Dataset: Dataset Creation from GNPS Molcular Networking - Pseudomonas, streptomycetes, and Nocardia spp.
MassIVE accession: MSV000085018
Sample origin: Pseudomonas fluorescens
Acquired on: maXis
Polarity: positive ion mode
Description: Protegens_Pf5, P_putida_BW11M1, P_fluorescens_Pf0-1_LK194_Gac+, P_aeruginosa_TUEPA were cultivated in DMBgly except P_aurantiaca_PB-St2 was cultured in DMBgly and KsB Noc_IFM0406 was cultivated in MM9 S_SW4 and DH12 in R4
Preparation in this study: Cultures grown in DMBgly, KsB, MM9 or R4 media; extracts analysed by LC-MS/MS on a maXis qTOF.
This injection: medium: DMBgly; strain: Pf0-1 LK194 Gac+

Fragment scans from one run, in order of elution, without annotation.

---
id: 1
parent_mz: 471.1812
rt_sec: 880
msms:
  284.119: 100
  285.122: 22
  188.071: 16
  471.183: 9
  146.060: 4
  227.090: 3
  267.121: 3
  286.124: 3
  401.104: 3
  189.075: 3
  402.109: 3
  342.125: 2

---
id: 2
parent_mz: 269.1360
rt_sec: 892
msms:
  243.077: 100
  225.066: 28
  195.056: 18
  244.080: 12
  226.069: 3
  229.062: 3
  253.062: 2
  213.067: 2

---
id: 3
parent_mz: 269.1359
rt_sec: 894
msms:
  243.077: 100
  225.066: 32
  195.056: 16
  244.081: 11
  229.062: 4
  211.051: 3
  253.061: 3
  226.070: 3
  213.066: 2

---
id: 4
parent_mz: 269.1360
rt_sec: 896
msms:
  243.077: 100
  225.067: 28
  195.056: 15
  244.080: 10
  239.082: 4
  226.070: 4
  229.062: 3
  253.062: 3
  197.071: 3
  131.002: 3
  269.135: 2

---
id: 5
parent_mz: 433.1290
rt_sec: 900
msms:
  401.104: 100
  433.130: 45
  402.107: 25
  373.109: 6
  403.109: 4

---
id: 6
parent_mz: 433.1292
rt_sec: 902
msms:
  401.104: 100
  433.130: 46
  402.107: 30
  373.109: 6
  403.110: 4
  374.113: 2

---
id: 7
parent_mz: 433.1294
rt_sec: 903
msms:
  401.104: 100
  433.131: 44
  402.107: 27
  373.109: 6
  403.111: 4

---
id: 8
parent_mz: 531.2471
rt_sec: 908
msms:
  303.112: 100
  285.102: 29
  321.123: 16
  304.116: 14
  261.101: 13
  235.086: 9
  269.137: 8
  199.064: 8
  243.091: 8
  217.075: 6
  259.086: 6
  277.096: 6
  286.105: 5
  253.096: 5
  181.054: 3
  201.081: 3
  305.115: 2
  270.140: 2

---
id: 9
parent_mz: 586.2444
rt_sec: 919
msms:
  399.183: 100
  282.125: 58
  212.119: 50
  586.246: 39
  400.184: 33
  188.071: 29
  403.177: 12
  283.128: 8
  216.114: 6
  213.122: 6
  286.121: 4
  329.045: 4
  95.060: 3
  401.186: 3
  287.121: 3
  457.186: 3
  255.080: 3
  284.129: 2
  209.070: 2
  146.062: 2
  270.123: 2
  130.065: 2

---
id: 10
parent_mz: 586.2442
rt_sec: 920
msms:
  399.182: 100
  212.118: 54
  282.124: 45
  188.072: 33
  586.245: 32
  400.187: 24
  283.128: 13
  403.178: 8
  255.078: 4
  130.064: 4
  189.075: 4
  216.114: 4
  213.120: 4
  404.180: 3
  286.119: 3
  182.084: 3
  352.142: 3
  144.081: 3
  229.097: 3
  270.125: 3
  311.038: 2
  446.173: 2

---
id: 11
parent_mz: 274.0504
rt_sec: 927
msms:
  227.082: 100
  255.077: 94
  267.045: 58
  237.067: 47
  209.072: 40
  249.035: 32
  228.085: 14
  99.987: 11
  256.082: 10
  256.095: 8
  268.047: 8
  238.069: 7
  250.037: 6
  193.975: 6
  181.077: 6
  210.076: 5
  270.032: 5
  228.102: 4
  211.985: 4
  252.022: 4
  234.011: 4
  138.055: 3

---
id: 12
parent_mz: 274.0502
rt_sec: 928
msms:
  227.082: 100
  255.077: 95
  267.045: 61
  209.071: 46
  237.066: 46
  249.034: 36
  256.097: 16
  228.085: 14
  256.080: 12
  268.048: 9
  99.987: 8
  210.074: 7
  227.119: 7
  181.076: 7
  250.037: 5
  238.070: 5
  138.055: 4
  234.009: 4
  136.076: 4
  271.038: 3
  253.027: 3
  257.100: 3

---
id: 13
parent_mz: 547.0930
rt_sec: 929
msms:
  329.045: 100
  311.035: 46
  267.044: 25
  293.024: 24
  330.048: 23
  417.100: 21
  255.077: 19
  401.105: 18
  249.035: 14
  285.056: 14
  211.088: 12
  533.107: 12
  229.096: 12
  419.114: 9
  402.106: 9
  227.082: 8
  547.092: 6
  312.036: 6
  418.103: 6
  188.070: 5
  183.091: 5
  130.065: 5

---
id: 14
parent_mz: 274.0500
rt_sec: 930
msms:
  227.082: 100
  255.077: 98
  267.045: 60
  237.066: 45
  209.071: 40
  249.034: 37
  256.098: 25
  228.086: 16
  256.081: 12
  227.119: 9
  181.077: 9
  99.987: 8
  268.048: 7
  210.075: 7
  138.055: 6
  228.102: 5
  250.037: 5
  238.070: 5
  193.974: 4
  257.101: 4
  228.126: 3
  234.012: 3

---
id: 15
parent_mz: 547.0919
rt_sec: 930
msms:
  329.046: 100
  311.035: 58
  249.035: 23
  293.024: 19
  267.044: 18
  211.088: 16
  285.054: 15
  255.077: 14
  229.099: 11
  330.049: 11
  312.038: 10
  227.082: 10
  533.107: 9
  401.105: 8
  417.099: 8
  209.071: 6
  294.029: 6
  237.068: 5
  475.050: 5
  547.094: 5
  277.060: 5
  144.081: 4

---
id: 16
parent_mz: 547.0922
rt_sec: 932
msms:
  329.045: 100
  311.035: 48
  267.045: 27
  293.024: 26
  255.077: 22
  285.054: 21
  330.047: 19
  249.034: 17
  533.105: 15
  229.098: 13
  211.086: 12
  227.082: 8
  417.100: 7
  312.037: 7
  237.067: 6
  277.058: 5
  547.094: 5
  268.046: 4
  294.029: 4
  459.113: 4
  188.072: 4
  503.107: 4

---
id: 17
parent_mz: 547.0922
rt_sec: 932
msms:
  329.045: 100
  311.035: 54
  293.025: 28
  267.044: 27
  533.105: 22
  255.077: 17
  330.049: 16
  249.034: 16
  285.055: 14
  229.098: 12
  277.059: 10
  211.087: 9
  312.040: 7
  237.067: 7
  227.083: 7
  531.114: 7
  547.094: 5
  534.110: 4
  250.036: 4
  401.106: 4
  327.006: 4
  475.050: 4

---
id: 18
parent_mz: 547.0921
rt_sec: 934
msms:
  329.045: 100
  311.035: 47
  293.024: 31
  533.105: 22
  267.045: 20
  249.034: 19
  285.056: 19
  330.049: 16
  255.078: 11
  312.038: 9
  277.058: 8
  534.108: 6
  227.083: 6
  211.087: 6
  547.092: 6
  273.104: 6
  503.104: 5
  229.098: 5
  531.118: 5
  294.026: 4
  401.105: 4
  459.113: 4

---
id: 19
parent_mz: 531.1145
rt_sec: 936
msms:
  277.059: 100
  278.063: 17
  443.136: 13
  531.117: 11
  487.127: 6
  313.068: 6
  444.139: 6
  255.077: 4
  488.129: 3
  461.146: 3
  445.137: 2
  295.057: 2
  425.125: 2

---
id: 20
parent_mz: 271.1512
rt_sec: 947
msms:
  255.077: 100
  227.082: 96
  237.066: 46
  209.071: 45
  271.152: 33
  267.045: 19
  256.080: 12
  249.034: 11
  228.085: 10
  181.076: 7
  238.069: 5
  210.075: 5
  229.061: 4
  257.056: 4
  86.060: 4
  254.249: 3
  211.050: 3

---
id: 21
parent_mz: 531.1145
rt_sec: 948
msms:
  277.059: 100
  278.062: 16
  443.136: 11
  531.116: 9
  487.126: 5
  313.068: 5
  444.138: 4
  255.077: 3
  461.147: 2
  488.129: 2

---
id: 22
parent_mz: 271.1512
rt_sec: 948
msms:
  227.082: 100
  209.071: 39
  255.077: 21
  267.045: 21
  181.076: 14
  237.067: 12
  228.085: 12
  249.034: 9
  229.061: 6
  271.152: 6
  210.074: 4
  86.060: 4
  211.050: 3
  182.061: 3
  252.021: 3
  256.080: 3
  268.048: 2
  182.080: 2

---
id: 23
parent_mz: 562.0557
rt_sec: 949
msms:
  327.007: 100
  475.050: 48
  475.085: 33
  490.071: 22
  474.078: 22
  308.997: 21
  476.053: 19
  283.016: 18
  255.076: 17
  328.009: 15
  457.074: 15
  473.069: 12
  211.087: 10
  476.088: 9
  519.074: 8
  309.121: 6
  325.011: 6
  562.059: 6
  301.028: 6
  277.059: 6
  456.068: 5
  477.062: 4

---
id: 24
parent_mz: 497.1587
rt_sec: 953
msms:
  329.045: 100
  311.035: 38
  293.024: 23
  267.045: 19
  249.034: 16
  330.049: 16
  285.056: 15
  291.186: 14
  455.152: 13
  309.056: 12
  327.066: 10
  437.139: 10
  227.126: 8
  497.161: 6
  312.039: 5
  219.091: 5
  456.153: 5
  255.077: 4
  291.044: 4
  309.114: 4
  201.080: 3
  438.143: 3

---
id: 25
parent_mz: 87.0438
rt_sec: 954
msms:
  87.044: 100
  70.065: 18
  72.937: 9
  56.964: 5
  72.045: 2
  60.987: 2
  80.940: 2
  67.016: 2
  81.937: 2

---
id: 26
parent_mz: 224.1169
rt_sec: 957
msms:
  87.044: 100
  219.091: 14
  201.080: 7
  88.048: 6
  98.975: 4
  89.060: 3
  217.076: 2

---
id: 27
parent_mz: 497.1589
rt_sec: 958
msms:
  329.045: 100
  311.034: 47
  293.023: 31
  267.044: 22
  285.055: 19
  249.034: 17
  455.151: 15
  330.048: 15
  227.126: 14
  327.066: 13
  309.055: 11
  437.137: 10
  497.161: 7
  312.037: 6
  291.044: 6
  219.091: 6
  294.026: 6
  201.081: 4
  331.049: 4
  289.097: 4
  268.048: 4
  255.077: 3

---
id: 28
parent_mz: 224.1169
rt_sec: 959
msms:
  87.044: 100
  219.091: 14
  88.048: 8
  201.080: 7
  89.060: 4
  98.976: 2

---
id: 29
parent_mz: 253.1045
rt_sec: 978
msms:
  227.082: 100
  209.071: 39
  181.076: 20
  228.085: 11
  135.042: 6
  210.075: 4
  237.067: 3
  182.080: 2

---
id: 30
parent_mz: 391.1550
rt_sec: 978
msms:
  361.145: 100
  362.148: 27
  391.156: 24
  363.154: 3

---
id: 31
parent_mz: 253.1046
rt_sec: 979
msms:
  227.082: 100
  209.071: 40
  181.076: 21
  135.042: 14
  228.085: 12
  210.074: 4
  237.066: 3
  182.080: 2

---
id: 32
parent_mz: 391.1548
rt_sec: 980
msms:
  361.145: 100
  362.148: 26
  391.156: 18
  363.152: 3

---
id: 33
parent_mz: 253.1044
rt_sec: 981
msms:
  227.082: 100
  209.071: 39
  181.076: 20
  135.042: 15
  228.085: 12
  210.075: 5
  237.067: 4
  131.002: 3
  245.071: 3
  182.079: 2

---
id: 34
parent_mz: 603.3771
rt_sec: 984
msms:
  305.128: 100
  287.117: 84
  227.096: 27
  209.086: 21
  245.107: 20
  269.107: 18
  313.206: 18
  306.131: 15
  288.120: 12
  373.227: 11
  98.976: 10
  263.118: 6
  391.238: 6
  185.085: 5
  355.216: 4
  116.986: 4
  331.216: 3
  228.099: 3
  314.210: 3
  246.110: 3
  307.133: 3
  281.128: 3

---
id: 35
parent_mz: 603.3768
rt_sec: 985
msms:
  305.128: 100
  287.117: 78
  227.096: 27
  209.085: 20
  245.106: 18
  313.206: 17
  269.107: 17
  306.131: 13
  373.227: 11
  288.121: 10
  98.976: 8
  391.238: 5
  263.117: 4
  116.986: 4
  185.085: 4
  331.216: 4
  314.209: 3
  355.217: 3
  270.110: 3
  228.099: 3
  281.127: 3
  210.089: 3

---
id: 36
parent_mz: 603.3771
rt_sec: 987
msms:
  305.128: 100
  287.117: 74
  227.096: 27
  245.107: 18
  209.085: 16
  269.107: 16
  313.206: 15
  306.131: 14
  373.227: 11
  288.120: 11
  98.975: 8
  391.237: 5
  263.117: 5
  116.986: 5
  355.216: 4
  185.085: 4
  314.209: 4
  331.216: 4
  228.099: 3
  281.128: 3
  374.230: 3
  270.110: 2

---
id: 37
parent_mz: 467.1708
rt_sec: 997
msms:
  211.087: 100
  257.093: 20
  212.090: 14
  183.092: 6
  237.102: 5
  193.077: 4
  229.097: 3
  258.096: 3
  279.185: 2
  387.160: 2

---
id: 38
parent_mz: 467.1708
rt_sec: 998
msms:
  211.087: 100
  257.093: 20
  212.090: 14
  183.093: 7
  237.104: 5
  193.076: 3
  258.096: 3
  229.098: 3
  188.071: 2

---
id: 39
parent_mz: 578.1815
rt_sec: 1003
msms:
  449.125: 100
  450.128: 28
  578.184: 11
  405.135: 7
  447.110: 4
  403.122: 4
  451.130: 4
  130.064: 3
  406.138: 3
  390.163: 2

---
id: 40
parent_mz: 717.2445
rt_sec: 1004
msms:
  462.133: 100
  717.247: 75
  463.138: 48
  449.127: 35
  447.110: 30
  434.102: 26
  448.117: 24
  461.126: 23
  255.113: 20
  450.127: 17
  434.138: 15
  403.119: 12
  227.119: 10
  464.140: 8
  418.141: 7
  715.384: 7
  435.106: 6
  445.127: 6
  405.131: 6
  419.145: 6
  228.123: 6
  401.101: 5

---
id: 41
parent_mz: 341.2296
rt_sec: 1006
msms:
  227.126: 100
  341.230: 84
  229.141: 38
  254.249: 30
  226.217: 13
  240.232: 12
  228.130: 11
  237.102: 6
  230.145: 6
  98.976: 5
  211.087: 5
  255.250: 4
  88.075: 4
  201.066: 4
  69.070: 4
  256.108: 4
  146.063: 3
  263.118: 3
  329.043: 3
  182.059: 3
  233.068: 3
  181.054: 3

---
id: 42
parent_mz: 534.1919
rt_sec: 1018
msms:
  405.135: 100
  406.139: 34
  534.192: 10
  403.119: 9
  407.142: 5
  215.082: 4
  211.087: 4
  404.125: 3
  352.181: 2

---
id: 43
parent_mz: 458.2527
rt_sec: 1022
msms:
  191.107: 100
  147.081: 23
  427.119: 15
  192.111: 14
  211.086: 5
  264.160: 5
  148.084: 3
  329.258: 3

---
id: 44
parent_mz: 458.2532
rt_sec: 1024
msms:
  191.107: 100
  147.081: 19
  192.110: 13
  211.087: 8
  427.119: 6
  329.259: 3
  193.112: 2

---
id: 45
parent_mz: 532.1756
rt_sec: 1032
msms:
  403.120: 100
  401.104: 23
  404.122: 22
  407.150: 20
  532.177: 17
  211.087: 11
  402.108: 7
  530.163: 5
  405.129: 5
  408.155: 2

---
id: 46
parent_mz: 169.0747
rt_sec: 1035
msms:
  169.076: 100
  84.960: 22
  140.049: 12
  115.055: 3
  141.058: 2
  142.066: 2
  167.061: 1
  102.970: 1
  85.963: 1
  114.045: 1
  117.059: 1
  125.987: 1
  166.054: 1
  143.996: 1

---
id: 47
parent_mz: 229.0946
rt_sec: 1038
msms:
  211.087: 100
  193.076: 22
  212.090: 17
  169.076: 7
  194.079: 3

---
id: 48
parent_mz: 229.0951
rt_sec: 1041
msms:
  211.087: 100
  193.076: 22
  212.090: 17
  169.076: 7
  194.080: 3

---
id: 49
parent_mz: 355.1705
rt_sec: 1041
msms:
  269.136: 100
  355.173: 91
  195.063: 65
  254.248: 17
  270.139: 16
  196.067: 8
  255.251: 5
  183.098: 5
  211.087: 3
  271.140: 3
  86.060: 3

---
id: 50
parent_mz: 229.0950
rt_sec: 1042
msms:
  211.087: 100
  193.076: 22
  212.090: 16
  169.076: 7
  194.080: 3

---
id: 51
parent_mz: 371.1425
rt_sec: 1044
msms:
  211.087: 100
  199.065: 95
  329.195: 95
  235.086: 59
  303.111: 54
  181.057: 35
  285.102: 34
  226.218: 31
  243.092: 31
  201.083: 31
  269.079: 29
  217.073: 28
  261.101: 27
  354.249: 26
  124.991: 26
  157.054: 25
  330.123: 24
  99.080: 21
  330.194: 19
  205.082: 19
  188.072: 18
  153.129: 17

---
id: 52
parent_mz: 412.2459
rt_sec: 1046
msms:
  147.081: 100
  191.107: 70
  211.087: 27
  303.113: 26
  192.110: 10
  148.084: 10
  119.086: 7
  285.102: 6
  217.074: 5
  235.085: 5
  248.164: 5
  261.102: 5
  253.095: 4
  205.083: 4
  199.064: 4
  304.118: 3
  181.054: 3
  321.127: 3
  313.049: 3
  285.055: 3
  185.011: 2
  226.220: 2

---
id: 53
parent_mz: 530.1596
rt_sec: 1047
msms:
  413.103: 100
  414.107: 31
  530.161: 17
  415.111: 5
  401.104: 3
  385.109: 3
  211.087: 3

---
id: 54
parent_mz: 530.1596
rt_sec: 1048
msms:
  413.104: 100
  414.107: 31
  530.161: 18
  415.110: 5
  401.104: 4
  385.109: 3
  211.087: 3

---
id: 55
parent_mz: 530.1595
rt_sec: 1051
msms:
  413.104: 100
  414.107: 29
  530.161: 18
  211.087: 5
  415.111: 4
  401.105: 4
  385.107: 3

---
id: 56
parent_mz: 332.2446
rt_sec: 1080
msms:
  136.062: 100
  332.245: 62
  167.995: 10
  107.085: 7
  137.065: 6
  291.186: 6
  109.102: 5
  313.204: 5
  131.001: 5
  211.087: 3
  294.898: 3
  81.070: 3
  312.293: 3
  254.249: 3
  232.927: 3
  127.112: 3
  261.982: 3
  249.091: 3
  285.112: 2
  227.084: 2
  83.086: 2
  182.084: 2

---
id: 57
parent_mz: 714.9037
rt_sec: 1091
msms:
  318.174: 100
  219.134: 71
  86.096: 71
  190.053: 50
  226.181: 40
  674.346: 28
  300.163: 28
  332.218: 27
  201.123: 24
  357.177: 20
  244.093: 19
  319.177: 15
  514.321: 14
  450.227: 13
  433.202: 13
  314.207: 13
  98.060: 12
  401.241: 11
  311.171: 11
  561.257: 10
  256.225: 10
  470.261: 9

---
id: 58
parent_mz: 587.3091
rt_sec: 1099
msms:
  331.143: 100
  313.133: 38
  297.168: 19
  203.023: 17
  332.147: 16
  349.153: 15
  227.096: 11
  271.122: 11
  269.107: 10
  417.181: 9
  245.107: 7
  314.138: 6
  209.085: 6
  298.171: 6
  289.133: 6
  253.112: 5
  277.095: 5
  287.117: 5
  198.052: 4
  350.156: 4
  221.034: 3
  265.060: 3

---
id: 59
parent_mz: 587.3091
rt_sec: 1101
msms:
  331.143: 100
  313.133: 41
  349.154: 20
  203.023: 18
  332.146: 15
  297.168: 14
  269.106: 12
  227.096: 12
  271.122: 10
  209.086: 9
  245.106: 9
  417.181: 7
  287.117: 7
  253.112: 7
  314.138: 5
  298.171: 5
  221.034: 4
  350.157: 4
  247.049: 4
  289.133: 4
  265.060: 4
  202.047: 3

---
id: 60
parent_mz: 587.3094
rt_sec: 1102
msms:
  331.143: 100
  313.133: 43
  349.154: 22
  203.023: 18
  269.106: 16
  332.147: 16
  297.168: 13
  227.096: 12
  271.122: 11
  245.106: 10
  287.117: 8
  253.112: 8
  417.180: 8
  209.086: 8
  314.137: 7
  221.034: 7
  265.060: 4
  289.132: 4
  298.171: 4
  350.158: 3
  247.049: 3
  333.149: 3

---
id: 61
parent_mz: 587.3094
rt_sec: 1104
msms:
  331.143: 100
  313.133: 44
  203.023: 23
  349.154: 21
  332.147: 18
  269.106: 16
  227.096: 13
  271.122: 10
  297.168: 9
  209.085: 9
  245.106: 9
  287.117: 8
  417.181: 7
  314.137: 7
  253.112: 6
  265.061: 5
  221.034: 5
  247.049: 5
  289.133: 4
  143.001: 3
  333.149: 3
  204.029: 3

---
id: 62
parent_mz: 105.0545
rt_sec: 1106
msms:
  56.964: 100
  82.014: 57
  82.979: 44
  77.038: 40
  79.053: 25
  62.982: 15
  91.056: 14
  83.018: 10
  58.960: 9
  78.997: 8
  70.996: 8
  81.030: 8
  78.046: 7
  90.990: 7
  70.030: 7
  92.062: 7
  80.992: 7
  60.957: 6
  74.976: 6
  86.977: 6
  98.975: 6
  72.938: 6

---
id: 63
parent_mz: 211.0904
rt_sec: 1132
msms:
  211.087: 100
  193.076: 50
  169.076: 22
  194.080: 8
  167.061: 3
  170.080: 3
  192.069: 3
  185.071: 2
